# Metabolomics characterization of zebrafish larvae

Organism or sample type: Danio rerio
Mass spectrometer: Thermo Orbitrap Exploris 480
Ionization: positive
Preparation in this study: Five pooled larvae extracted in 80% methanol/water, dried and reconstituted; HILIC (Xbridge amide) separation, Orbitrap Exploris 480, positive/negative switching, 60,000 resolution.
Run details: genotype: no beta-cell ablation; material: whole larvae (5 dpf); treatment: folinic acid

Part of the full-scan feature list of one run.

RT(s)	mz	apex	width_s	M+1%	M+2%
268	345.075	9.2e4	29	-	-
268	225.049	8.5e4	35	-	-
268	95.064	7.9e4	7	-	-
269	254.088	6.3e5	27	-	-
269	252.087	9.5e4	22	-	-
270	134.081	8.2e4	15	-	-
271	332.331	1.6e5	29	37	-
271	419.316	1.1e5	13	-	-
271	190.180	6.8e5	25	-	-
271	236.090	4.1e5	24	-	-
271	296.116	2.6e5	28	-	-
271	593.196	9.0e4	24	-	-
273	750.543	3.0e5	29	-	-
273	89.507	2.4e5	3	-	-
273	370.099	1.1e5	20	-	-
273	95.064	7.7e4	10	-	-
273	219.070	1.5e5	22	-	-
273	177.048	1.3e5	26	-	-
273	858.565	1.1e5	12	66	-
273	720.527	8.8e4	25	-	-
273	716.937	8.7e4	7	-	-
273	225.081	8.0e4	20	-	-
273	397.331	7.8e4	15	-	-
273	86.840	7.7e4	11	-	-
275	614.176	1.1e5	16	-	-
275	89.507	2.2e5	3	-	-
275	94.953	1.3e5	31	-	-
276	224.078	6.8e5	25	-	-
276	92.948	1.9e5	6	-	-
276	846.564	1.9e5	26	-	-
276	769.556	1.6e5	21	-	-
276	86.505	1.4e5	8	-	-
276	751.545	1.3e5	28	-	-
276	236.103	1.2e5	5	-	-
276	804.652	9.6e4	22	-	-
276	74.025	9.5e4	7	-	-
277	812.520	6.8e5	64	-	-
277	762.506	5.6e5	30	-	-
277	341.157	2.1e5	34	-	-
277	788.561	2.1e5	26	-	-
